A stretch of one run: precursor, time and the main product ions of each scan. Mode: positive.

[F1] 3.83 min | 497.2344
mz Relative
437.238 28.0
438.234 9.4
495.242 100.0
497.241 15.1

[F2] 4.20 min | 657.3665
mz Relative
657.367 100.0

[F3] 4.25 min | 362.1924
mz Relative
133.087 69.7
245.074 100.0
359.687 78.8
360.201 84.9

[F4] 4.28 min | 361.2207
mz Relative
233.073 1.9
359.198 2.4
361.221 100.0

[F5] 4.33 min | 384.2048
mz Relative
177.110 21.4
381.703 22.6
384.204 100.0

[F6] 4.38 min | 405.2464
mz Relative
177.111 2.7
189.045 2.1
227.059 3.2
233.068 3.6
245.072 4.6
403.216 7.9
405.246 100.0

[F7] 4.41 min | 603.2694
mz Relative
209.047 10.1
210.052 2.9
227.059 45.4
228.063 2.7
245.069 72.1
246.074 5.5
263.080 44.0
264.085 8.2
265.085 2.5
415.164 100.0
416.166 22.6
417.167 5.0
433.175 2.5

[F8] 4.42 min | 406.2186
mz Relative
245.068 100.0

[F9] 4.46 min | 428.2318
mz Relative
426.221 9.9
428.231 100.0

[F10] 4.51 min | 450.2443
mz Relative
133.084 9.1
144.076 8.1
166.090 4.0
177.111 6.1
447.246 7.4
447.737 4.3
450.245 100.0

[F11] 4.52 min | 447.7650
mz Relative
133.085 93.8
144.074 100.0
166.089 47.1
177.112 82.1
233.070 54.4
251.079 47.8
309.186 42.3
425.226 51.1

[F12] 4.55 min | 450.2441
mz Relative
449.272 100.0
450.253 31.3

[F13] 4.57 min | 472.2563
mz Relative
133.086 5.4
469.250 8.4
469.747 8.9
472.257 100.0

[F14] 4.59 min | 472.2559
mz Relative
144.076 5.9
177.111 6.6
469.251 6.2
472.257 100.0

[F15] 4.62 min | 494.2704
mz Relative
133.088 4.3
177.113 3.1
221.141 4.9
491.266 8.4
491.757 7.0
494.271 100.0

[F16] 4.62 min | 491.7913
mz Relative
102.064 61.1
133.085 100.0
144.075 62.1
166.088 81.7
177.111 87.4
251.076 38.9
479.245 40.5

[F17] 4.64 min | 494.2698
mz Relative
144.076 8.5
177.115 7.3
207.056 5.3
491.262 5.3
491.770 9.6
494.272 100.0

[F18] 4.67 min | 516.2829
mz Relative
133.085 9.4
144.076 8.7
166.089 4.2
177.112 8.1
507.277 5.4
513.288 4.3
513.775 6.0
514.264 3.7
516.281 100.0

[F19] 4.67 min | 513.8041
mz Relative
133.087 100.0
144.077 97.0
166.089 59.9
177.112 64.1
188.106 45.7
221.137 54.7
240.116 44.2
491.257 54.7

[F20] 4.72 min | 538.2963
mz Relative
133.086 5.2
144.076 18.5
177.110 4.2
513.264 3.7
535.285 8.6
535.786 6.7
536.300 4.5
538.294 100.0

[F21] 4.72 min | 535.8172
mz Relative
133.086 100.0
144.075 52.1
166.093 37.6
177.116 65.5

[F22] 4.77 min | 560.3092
mz Relative
133.084 8.7
166.092 6.7
199.095 7.2
557.299 5.7
557.812 6.7
560.308 100.0

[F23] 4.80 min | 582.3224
mz Relative
133.085 7.1
144.077 8.6
166.090 8.5
177.119 4.5
579.819 9.6
582.320 100.0

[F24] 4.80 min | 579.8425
mz Relative
133.087 100.0
144.075 71.4
166.091 60.6
177.115 68.0
188.103 85.4
221.135 57.1

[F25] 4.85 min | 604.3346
mz Relative
133.086 5.3
144.076 4.3
166.088 5.0
188.101 4.1
221.142 4.8
604.336 100.0

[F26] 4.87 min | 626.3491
mz Relative
133.084 6.3
144.077 15.8
166.091 4.6
177.114 7.9
188.100 6.2
624.345 4.0
626.348 100.0

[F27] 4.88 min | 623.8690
mz Relative
133.085 100.0
144.076 77.1
177.111 84.2
188.105 73.7

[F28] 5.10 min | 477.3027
mz Relative
475.253 12.5
477.304 100.0

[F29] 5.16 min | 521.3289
mz Relative
133.086 4.6
519.287 10.6
521.328 100.0

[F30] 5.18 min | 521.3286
mz Relative
519.274 17.6
521.328 100.0

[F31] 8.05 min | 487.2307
mz Relative
142.938 13.5
365.143 5.6
367.281 5.3
383.157 4.9
401.169 6.6
407.275 6.8
419.178 13.9
437.183 6.3
487.231 100.0

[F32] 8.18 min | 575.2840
mz Relative
177.110 4.3
455.335 10.5
575.284 100.0

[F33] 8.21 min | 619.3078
mz Relative
499.361 8.9
500.361 4.3
617.374 5.0
619.309 100.0

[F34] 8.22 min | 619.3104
mz Relative
499.354 5.4
500.362 2.9
617.370 5.1
619.309 100.0

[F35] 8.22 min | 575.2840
mz Relative
133.083 4.6
455.333 7.5
495.322 8.1
573.347 6.8
575.285 100.0

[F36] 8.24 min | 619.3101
mz Relative
133.084 1.1
239.089 2.6
499.360 7.7
500.358 2.1
501.362 1.5
617.367 3.1
619.309 100.0

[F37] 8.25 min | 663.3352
mz Relative
239.090 2.2
543.388 5.5
544.385 1.5
562.394 1.1
563.390 1.7
661.387 1.5
663.337 100.0

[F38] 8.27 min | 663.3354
mz Relative
543.383 6.6
544.391 1.7
561.410 1.0
563.414 1.1
663.336 100.0

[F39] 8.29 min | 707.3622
mz Relative
133.087 2.1
177.111 2.0
587.405 4.7
605.425 3.3
606.429 2.6
607.428 4.4
707.362 100.0

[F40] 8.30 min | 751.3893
mz Relative
133.084 4.5
633.469 4.0
649.448 3.5
650.455 5.5
651.456 5.7
751.386 100.0

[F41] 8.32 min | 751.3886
mz Relative
177.111 5.4
651.453 4.4
751.388 100.0

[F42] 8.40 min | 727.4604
mz Relative
649.449 6.4
727.458 100.0

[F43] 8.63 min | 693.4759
mz Relative
284.266 1.0
693.477 100.0

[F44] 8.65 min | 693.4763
mz Relative
693.478 100.0

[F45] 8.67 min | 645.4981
mz Relative
117.090 9.7
131.069 10.2
133.084 100.0
169.194 42.7
177.111 85.9
178.116 13.7
213.219 18.5
221.137 11.2
257.250 36.1
265.163 10.4
283.179 18.5
301.277 14.4
302.279 9.6
309.193 10.6
459.280 14.7
627.466 30.2
628.477 28.5
629.463 17.9
642.934 13.5

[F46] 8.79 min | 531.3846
mz Relative
529.374 12.2
531.386 100.0

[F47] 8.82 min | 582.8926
mz Relative
133.084 100.0
144.075 57.3
166.086 31.9
177.112 55.4
221.136 30.5
377.213 39.0
421.240 31.1

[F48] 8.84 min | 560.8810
mz Relative
133.085 100.0
144.075 33.2
166.089 29.8
177.112 64.1
289.163 29.6
333.189 38.2
375.201 34.1

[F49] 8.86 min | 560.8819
mz Relative
133.087 100.0
134.087 27.6
144.077 34.1
177.112 51.9
188.100 32.2
210.115 29.5
221.139 26.0
289.164 29.5
333.192 44.5
377.209 25.5
421.230 28.1

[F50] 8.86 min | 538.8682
mz Relative
117.092 45.9
131.067 26.5
133.085 100.0
144.075 96.0
177.112 75.6
183.212 51.8
221.140 39.9
289.162 31.0
333.183 50.3
340.323 39.7
377.218 36.2
525.294 27.7
537.206 28.1

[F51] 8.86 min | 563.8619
mz Relative
133.086 11.2
166.090 9.1
561.397 53.5
563.862 100.0

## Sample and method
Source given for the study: Homo sapiens
Acquired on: maXis
Health: no asthma
Material: child mattress dust
Study: Mattress Dust
Repository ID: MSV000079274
